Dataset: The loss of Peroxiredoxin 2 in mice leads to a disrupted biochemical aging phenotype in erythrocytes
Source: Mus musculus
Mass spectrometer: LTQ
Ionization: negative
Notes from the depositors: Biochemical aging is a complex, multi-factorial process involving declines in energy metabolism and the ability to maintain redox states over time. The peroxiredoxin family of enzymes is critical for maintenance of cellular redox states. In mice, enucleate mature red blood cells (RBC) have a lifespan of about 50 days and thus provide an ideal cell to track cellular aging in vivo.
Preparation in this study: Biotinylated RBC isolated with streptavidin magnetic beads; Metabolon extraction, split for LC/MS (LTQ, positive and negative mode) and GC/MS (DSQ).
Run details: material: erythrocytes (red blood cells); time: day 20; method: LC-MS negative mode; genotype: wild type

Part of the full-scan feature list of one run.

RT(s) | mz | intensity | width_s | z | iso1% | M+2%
347 | 506.5 | 1.6e4 | 12 | - | - | -
348 | 106.3 | 5.3e4 | 2 | - | - | -
348 | 331.3 | 1.3e5 | 33 | 1 | 27 | -
348 | 299.3 | 1.8e4 | 4 | - | - | -
348 | 199.2 | 1.3e4 | 31 | - | - | -
348 | 738.4 | 2.7e4 | 8 | - | - | -
348 | 406.6 | 2.4e4 | 26 | - | - | -
348 | 761.6 | 1.7e4 | 30 | - | - | -
349 | 403.4 | 6.7e4 | 38 | - | - | -
349 | 759.6 | 4.0e4 | 39 | - | - | -
349 | 875.6 | 2.8e4 | 45 | - | - | -
349 | 710.8 | 2.3e4 | 2 | 1 | 26 | -
349 | 786.5 | 2.1e4 | 7 | - | - | -
349 | 478.3 | 4.3e4 | 2 | 1 | 27 | -
349 | 718.6 | 1.8e4 | 35 | - | - | -
351 | 593.9 | 1.6e4 | 4 | - | - | -
351 | 861.2 | 1.4e4 | 8 | - | - | -
351 | 404.4 | 2.7e4 | 38 | - | - | -
352 | 760.6 | 2.6e4 | 37 | - | - | -
352 | 350.6 | 9.2e4 | 2 | 1 | 26 | 6
352 | 349.6 | 2.2e4 | 2 | - | - | -
352 | 862.2 | 1.4e4 | 31 | - | - | -
352 | 680.6 | 1.4e4 | 10 | - | - | -
353 | 124.1 | 6.0e4 | 49 | - | - | -
353 | 179.1 | 2.1e4 | 50 | - | - | -
354 | 810.4 | 2.2e5 | 7 | 1 | 46 | 16
354 | 445.4 | 1.1e5 | 39 | - | - | -
355 | 788.5 | 1.7e4 | 5 | - | - | -
355 | 311.4 | 1.1e5 | 2 | 1 | 23 | -
355 | 838.4 | 1.6e4 | 9 | 1 | 59 | -
356 | 473.6 | 2.9e4 | 1 | - | - | -
356 | 789.5 | 2.9e4 | 39 | - | - | -
356 | 459.6 | 1.9e4 | 2 | - | - | -
356 | 474.0 | 3.2e4 | 2 | - | - | -
357 | 250.3 | 1.5e4 | 7 | - | - | -
357 | 846.4 | 1.3e4 | 5 | - | - | -
357 | 872.9 | 1.3e4 | 3 | - | - | -
358 | 866.1 | 1.5e4 | 6 | - | - | -
358 | 859.3 | 1.4e4 | 8 | - | - | -
358 | 880.0 | 2.3e4 | 8 | - | - | -
358 | 106.2 | 3.7e4 | 2 | - | - | -
360 | 172.4 | 2.2e4 | 5 | - | - | -
360 | 541.7 | 4.9e4 | 2 | - | - | -
360 | 339.3 | 1.5e4 | 2 | - | - | -
360 | 367.4 | 1.5e4 | 4 | - | - | -
360 | 480.3 | 8.1e4 | 2 | 1 | 40 | 8
360 | 556.0 | 3.1e4 | 2 | 1 | 26 | 7
360 | 570.0 | 2.9e4 | 2 | 1 | 29 | -
360 | 887.5 | 2.0e4 | 11 | - | - | -
360 | 500.2 | 1.5e4 | 1 | 1 | 17 | -
360 | 518.5 | 1.4e4 | 20 | - | - | -
361 | 885.6 | 7.6e4 | 8 | - | - | -
362 | 766.5 | 1.7e4 | 15 | 1 | 70 | -
362 | 395.5 | 1.5e4 | 5 | - | - | -
362 | 857.5 | 1.4e4 | 5 | - | - | -
362 | 345.4 | 2.4e5 | 38 | 1 | 28 | -
362 | 886.6 | 5.4e4 | 10 | - | - | -
363 | 858.1 | 1.7e4 | 4 | - | - | -
363 | 278.2 | 1.9e4 | 2 | - | - | -
363 | 184.1 | 4.0e4 | 58 | - | - | -
363 | 517.5 | 2.7e4 | 35 | - | - | -
364 | 836.2 | 2.6e4 | 12 | - | - | -
364 | 261.3 | 1.5e4 | 2 | - | - | -
364 | 330.7 | 1.4e4 | 4 | - | - | -
364 | 347.4 | 2.1e4 | 39 | - | - | -
365 | 835.5 | 2.3e4 | 3 | - | - | -
365 | 183.2 | 2.5e4 | 53 | - | - | -
365 | 172.4 | 2.0e4 | 15 | - | - | -
366 | 396.7 | 2.0e4 | 2 | - | - | -
366 | 560.6 | 1.5e4 | 38 | - | - | -
367 | 790.5 | 2.4e4 | 39 | 1 | 76 | -
367 | 861.8 | 1.3e4 | 12 | - | - | -
367 | 173.0 | 7.8e4 | 33 | - | - | -
368 | 646.6 | 3.5e4 | 25 | 1 | 61 | -
368 | 762.5 | 2.4e4 | 8 | 1 | 57 | -
368 | 406.3 | 1.8e4 | 6 | - | - | -
368 | 887.1 | 1.4e4 | 5 | 1 | 42 | -
368 | 831.7 | 1.5e5 | 14 | - | - | -
368 | 446.4 | 4.6e4 | 38 | - | - | -
368 | 833.6 | 6.7e4 | 29 | - | - | -
368 | 717.5 | 2.6e4 | 33 | - | - | -
368 | 831.1 | 2.4e4 | 3 | - | - | -
368 | 805.1 | 2.1e4 | 11 | - | - | -
369 | 648.7 | 2.0e4 | 23 | - | - | -
370 | 106.0 | 2.8e4 | 6 | - | - | -
370 | 832.6 | 1.4e5 | 14 | - | - | -
371 | 873.6 | 6.4e4 | 40 | - | - | -
371 | 818.1 | 5.7e4 | 11 | 1 | 48 | -
372 | 465.3 | 1.3e5 | 3 | 1 | 31 | 10
372 | 526.8 | 3.8e4 | 2 | 1 | 28 | -
373 | 831.6 | 1.0e5 | 7 | - | - | -
373 | 834.4 | 4.6e4 | 9 | - | - | -
374 | 820.2 | 2.4e4 | 10 | 1 | 59 | -
374 | 874.6 | 4.6e4 | 47 | - | - | -
375 | 764.5 | 3.8e4 | 5 | 1 | 51 | -
375 | 807.9 | 1.7e4 | 6 | 1 | 58 | -
375 | 409.4 | 1.4e5 | 3 | 1 | 33 | 7
375 | 165.1 | 4.0e4 | 50 | - | - | -
375 | 185.1 | 3.7e4 | 59 | - | - | -
376 | 794.2 | 1.7e4 | 6 | 1 | 54 | -
376 | 166.1 | 2.0e4 | 50 | - | - | -
376 | 164.2 | 1.9e4 | 50 | - | - | -
376 | 186.1 | 4.2e4 | 57 | - | - | -
376 | 425.3 | 1.3e4 | 2 | 1 | 32 | -
378 | 159.1 | 4.0e4 | 26 | - | - | -
378 | 145.0 | 1.4e5 | 8 | - | - | -
379 | 228.9 | 2.8e4 | 6 | - | - | -
381 | 161.1 | 2.1e4 | 48 | - | - | -
382 | 213.2 | 7.8e5 | 9 | 1 | 13 | 2
382 | 190.3 | 1.1e5 | 4 | 1 | 11 | -
382 | 189.3 | 2.3e4 | 4 | - | - | -
385 | 151.1 | 2.0e4 | 65 | - | - | -
386 | 133.2 | 8.7e4 | 6 | - | - | -
387 | 158.3 | 4.7e4 | 5 | - | - | -
387 | 258.9 | 1.5e4 | 11 | - | - | -
387 | 134.2 | 1.3e4 | 20 | - | - | -
409 | 101.2 | 4.4e4 | 3 | - | - | -
409 | 102.2 | 3.3e4 | 2 | - | - | -
409 | 103.2 | 3.0e4 | 3 | - | - | -
409 | 122.3 | 1.9e4 | 3 | - | - | -
